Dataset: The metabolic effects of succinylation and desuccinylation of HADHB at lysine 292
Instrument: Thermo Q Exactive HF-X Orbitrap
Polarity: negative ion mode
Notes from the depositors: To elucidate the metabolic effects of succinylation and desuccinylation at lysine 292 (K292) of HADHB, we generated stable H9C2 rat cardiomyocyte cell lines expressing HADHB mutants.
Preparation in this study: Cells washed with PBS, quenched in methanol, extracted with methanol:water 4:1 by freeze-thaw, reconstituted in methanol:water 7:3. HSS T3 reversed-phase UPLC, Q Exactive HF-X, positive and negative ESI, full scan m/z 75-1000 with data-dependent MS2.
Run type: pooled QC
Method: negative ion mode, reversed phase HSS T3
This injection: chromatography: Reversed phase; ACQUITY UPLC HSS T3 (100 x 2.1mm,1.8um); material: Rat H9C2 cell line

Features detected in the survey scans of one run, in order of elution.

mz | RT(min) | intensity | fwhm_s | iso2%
225.061 | 6.29 | 6.8e5 | 11 | -
892.607 | 6.29 | 5.7e5 | 4 | -
477.313 | 6.29 | 5.5e5 | 4 | -
309.170 | 6.30 | 4.7e6 | 7 | -
456.335 | 6.30 | 4.3e6 | 4 | -
597.305 | 6.30 | 3.6e6 | 31 | -
373.043 | 6.30 | 2.4e6 | 16 | -
394.304 | 6.30 | 1.8e6 | 5 | -
209.118 | 6.30 | 1.3e6 | 7 | -
431.285 | 6.30 | 9.0e5 | 5 | -
887.561 | 6.30 | 7.7e5 | 7 | -
432.179 | 6.30 | 7.6e5 | 5 | -
433.010 | 6.30 | 7.2e5 | 12 | -
148.993 | 6.30 | 6.1e5 | 5 | -
343.213 | 6.32 | 2.5e6 | 7 | -
434.213 | 6.32 | 1.3e6 | 4 | -
146.036 | 6.32 | 9.0e5 | 4 | -
831.595 | 6.32 | 7.6e5 | 7 | -
867.594 | 6.32 | 6.1e5 | 5 | -
313.078 | 6.32 | 5.4e5 | 8 | -
243.196 | 6.33 | 2.9e6 | 7 | -
269.033 | 6.33 | 7.3e5 | 4 | -
841.583 | 6.33 | 7.1e5 | 8 | -
197.154 | 6.33 | 6.3e5 | 6 | -
156.066 | 6.33 | 5.9e5 | 6 | -
144.097 | 6.33 | 5.4e5 | 6 | -
375.023 | 6.34 | 2.4e6 | 9 | -
247.097 | 6.34 | 1.9e6 | 5 | -
357.013 | 6.34 | 1.2e6 | 13 | -
376.023 | 6.34 | 1.0e6 | 7 | -
864.570 | 6.34 | 1.0e6 | 16 | -
295.264 | 6.34 | 6.8e5 | 13 | -
141.009 | 6.34 | 6.4e5 | 20 | -
764.536 | 6.35 | 4.7e6 | 31 | -
429.191 | 6.35 | 2.1e6 | 6 | -
101.060 | 6.35 | 1.6e6 | 11 | -
125.096 | 6.35 | 8.5e5 | 6 | -
310.283 | 6.35 | 7.7e5 | 9 | -
102.055 | 6.35 | 6.5e5 | 28 | -
131.090 | 6.35 | 6.3e5 | 7 | -
139.039 | 6.37 | 5.0e6 | 4 | -
424.247 | 6.37 | 3.6e6 | 6 | -
525.305 | 6.37 | 2.8e6 | 31 | -
804.574 | 6.37 | 2.4e6 | 17 | -
193.123 | 6.37 | 2.3e6 | 10 | -
737.537 | 6.37 | 2.2e6 | 32 | -
217.086 | 6.37 | 1.6e6 | 5 | -
467.166 | 6.37 | 1.6e6 | 6 | -
759.562 | 6.37 | 1.5e6 | 28 | -
321.131 | 6.37 | 9.4e5 | 4 | -
281.195 | 6.37 | 8.4e5 | 4 | -
792.571 | 6.38 | 5.8e6 | 29 | -
883.531 | 6.38 | 5.2e6 | 52 | -
452.276 | 6.38 | 4.8e6 | 7 | -
465.168 | 6.38 | 3.7e6 | 7 | -
437.340 | 6.38 | 3.6e6 | 6 | -
777.562 | 6.38 | 1.9e6 | 19 | -
111.080 | 6.38 | 1.7e6 | 4 | -
866.594 | 6.38 | 1.6e6 | 24 | -
297.243 | 6.38 | 1.1e6 | 22 | -
832.600 | 6.38 | 1.0e6 | 27 | -
109.065 | 6.38 | 9.9e5 | 4 | -
436.284 | 6.38 | 9.9e5 | 20 | -
356.263 | 6.38 | 9.5e5 | 32 | -
492.345 | 6.38 | 9.5e5 | 24 | -
392.147 | 6.38 | 7.6e5 | 5 | -
114.018 | 6.38 | 7.1e5 | 16 | -
242.144 | 6.39 | 5.7e6 | 6 | -
220.163 | 6.39 | 3.7e6 | 4 | -
720.495 | 6.39 | 3.6e6 | 30 | -
168.146 | 6.39 | 3.5e6 | 4 | -
716.524 | 6.39 | 3.2e6 | 29 | -
846.618 | 6.39 | 3.0e6 | 26 | -
842.595 | 6.39 | 2.9e6 | 25 | -
301.023 | 6.39 | 2.6e6 | 6 | -
413.229 | 6.39 | 2.2e6 | 11 | -
778.562 | 6.39 | 2.0e6 | 32 | -
205.047 | 6.39 | 1.7e6 | 4 | -
337.165 | 6.39 | 1.6e6 | 4 | -
701.527 | 6.39 | 1.5e6 | 13 | -
725.535 | 6.39 | 1.3e6 | 13 | -
453.010 | 6.39 | 1.1e6 | 13 | -
318.272 | 6.39 | 1.1e6 | 4 | -
171.065 | 6.39 | 9.9e5 | 33 | -
881.518 | 6.39 | 9.8e5 | 16 | -
181.122 | 6.39 | 9.6e5 | 13 | -
806.584 | 6.39 | 9.4e5 | 15 | -
797.537 | 6.39 | 9.1e5 | 5 | -
885.550 | 6.40 | 5.7e6 | 48 | -
571.325 | 6.40 | 4.8e6 | 4 | -
369.203 | 6.40 | 2.6e6 | 18 | -
217.143 | 6.40 | 2.4e6 | 6 | -
550.312 | 6.40 | 1.8e6 | 10 | -
840.575 | 6.40 | 1.5e6 | 28 | -
353.233 | 6.40 | 1.2e6 | 13 | -
243.009 | 6.40 | 1.2e6 | 25 | -
205.123 | 6.40 | 1.0e6 | 8 | -
188.951 | 6.40 | 9.7e5 | 34 | -
435.001 | 6.40 | 9.1e5 | 16 | -
787.597 | 6.40 | 8.8e5 | 26 | -
133.013 | 6.40 | 8.7e5 | 19 | -
128.040 | 6.40 | 7.8e5 | 31 | -
179.034 | 6.40 | 7.6e5 | 28 | -
341.232 | 6.40 | 6.9e5 | 12 | -
844.607 | 6.41 | 5.0e6 | 29 | -
271.191 | 6.41 | 4.6e6 | 6 | -
766.533 | 6.41 | 3.9e6 | 29 | -
742.540 | 6.41 | 3.0e6 | 30 | -
159.135 | 6.41 | 2.9e6 | 5 | -
744.552 | 6.41 | 2.7e6 | 25 | -
857.518 | 6.41 | 2.2e6 | 40 | -
233.117 | 6.41 | 2.2e6 | 7 | -
179.107 | 6.41 | 2.2e6 | 7 | -
726.543 | 6.41 | 2.2e6 | 14 | -
859.530 | 6.41 | 1.9e6 | 19 | -
193.159 | 6.41 | 1.7e6 | 7 | -
315.135 | 6.41 | 1.5e6 | 10 | -
794.547 | 6.41 | 1.5e6 | 11 | -
830.592 | 6.41 | 1.2e6 | 18 | -
266.148 | 6.41 | 1.2e6 | 5 | -
361.045 | 6.41 | 1.1e6 | 4 | -
833.517 | 6.41 | 1.1e6 | 29 | -
343.107 | 6.41 | 1.1e6 | 5 | -
329.152 | 6.41 | 1.1e6 | 4 | -
688.545 | 6.41 | 1.1e6 | 31 | -
118.304 | 6.41 | 6.5e5 | 4 | -
776.560 | 6.43 | 3.5e6 | 37 | -
793.579 | 6.43 | 2.6e6 | 28 | -
447.063 | 6.43 | 1.7e6 | 16 | -
225.007 | 6.43 | 1.5e6 | 12 | -
104.034 | 6.43 | 1.2e6 | 18 | -
598.309 | 6.43 | 1.2e6 | 29 | -
88.003 | 6.43 | 1.2e6 | 13 | -
365.266 | 6.43 | 1.1e6 | 28 | -
834.525 | 6.43 | 1.1e6 | 25 | -
435.250 | 6.43 | 1.1e6 | 34 | -
508.341 | 6.43 | 1.0e6 | 7 | -
315.057 | 6.43 | 9.8e5 | 13 | -
450.298 | 6.43 | 9.7e5 | 9 | -
249.185 | 6.43 | 8.7e5 | 4 | -
789.534 | 6.43 | 7.9e5 | 12 | -
190.947 | 6.43 | 6.4e5 | 12 | -
311.185 | 6.44 | 6.0e6 | 5 | -
774.543 | 6.44 | 4.6e6 | 32 | -
724.526 | 6.44 | 3.1e6 | 29 | -
582.374 | 6.44 | 2.9e6 | 31 | -
868.608 | 6.44 | 2.8e6 | 28 | -
360.047 | 6.44 | 2.4e6 | 5 | -
697.466 | 6.44 | 2.3e6 | 6 | -
474.259 | 6.44 | 1.3e6 | 7 | -
349.216 | 6.44 | 9.8e5 | 7 | -
312.225 | 6.44 | 9.2e5 | 13 | -
745.567 | 6.44 | 9.2e5 | 10 | -
158.081 | 6.44 | 9.0e5 | 28 | -
871.530 | 6.44 | 8.5e5 | 10 | -
452.172 | 6.44 | 8.0e5 | 4 | -
466.329 | 6.45 | 3.3e6 | 18 | -
700.531 | 6.45 | 2.3e6 | 29 | -
215.164 | 6.45 | 2.3e6 | 9 | -
261.113 | 6.45 | 1.0e6 | 3 | -
307.192 | 6.45 | 8.8e5 | 4 | -
242.081 | 6.46 | 3.4e6 | 6 | -
884.533 | 6.46 | 2.9e6 | 47 | -
178.123 | 6.46 | 2.7e6 | 5 | -
617.272 | 6.46 | 2.1e6 | 21 | -
736.525 | 6.46 | 1.6e6 | 29 | -
847.617 | 6.46 | 1.4e6 | 12 | -
265.128 | 6.46 | 1.2e6 | 5 | -
762.514 | 6.46 | 1.1e6 | 19 | -
267.195 | 6.46 | 1.1e6 | 7 | -
887.547 | 6.46 | 1.0e6 | 8 | -
511.301 | 6.46 | 8.6e5 | 7 | -
733.552 | 6.46 | 8.4e5 | 24 | -
234.149 | 6.46 | 8.3e5 | 4 | -
290.175 | 6.46 | 8.2e5 | 4 | -
87.840 | 6.46 | 5.5e5 | 6 | -
84.008 | 6.48 | 4.7e6 | 12 | -
389.074 | 6.48 | 2.8e6 | 10 | 35
765.539 | 6.48 | 2.4e6 | 34 | -
380.279 | 6.48 | 1.3e6 | 7 | -
887.561 | 6.48 | 1.1e6 | 10 | -
265.090 | 6.48 | 9.8e5 | 7 | -
427.050 | 6.48 | 8.1e5 | 9 | -
235.097 | 6.48 | 7.5e5 | 5 | -
187.061 | 6.48 | 5.3e5 | 7 | -
255.197 | 6.49 | 4.7e6 | 6 | -
311.223 | 6.49 | 4.0e6 | 28 | -
167.019 | 6.49 | 2.2e6 | 8 | -
247.218 | 6.49 | 1.6e6 | 8 | -
576.334 | 6.49 | 1.5e6 | 7 | -
149.009 | 6.49 | 1.3e6 | 10 | -
425.051 | 6.49 | 1.3e6 | 6 | -
717.524 | 6.49 | 1.3e6 | 23 | -
805.577 | 6.49 | 1.0e6 | 9 | -
467.333 | 6.49 | 9.0e5 | 14 | -
806.498 | 6.49 | 8.3e5 | 8 | -
84.620 | 6.49 | 5.2e5 | 7 | -
293.159 | 6.50 | 5.9e6 | 5 | -
327.217 | 6.50 | 2.4e6 | 10 | -
161.060 | 6.50 | 1.9e6 | 5 | -
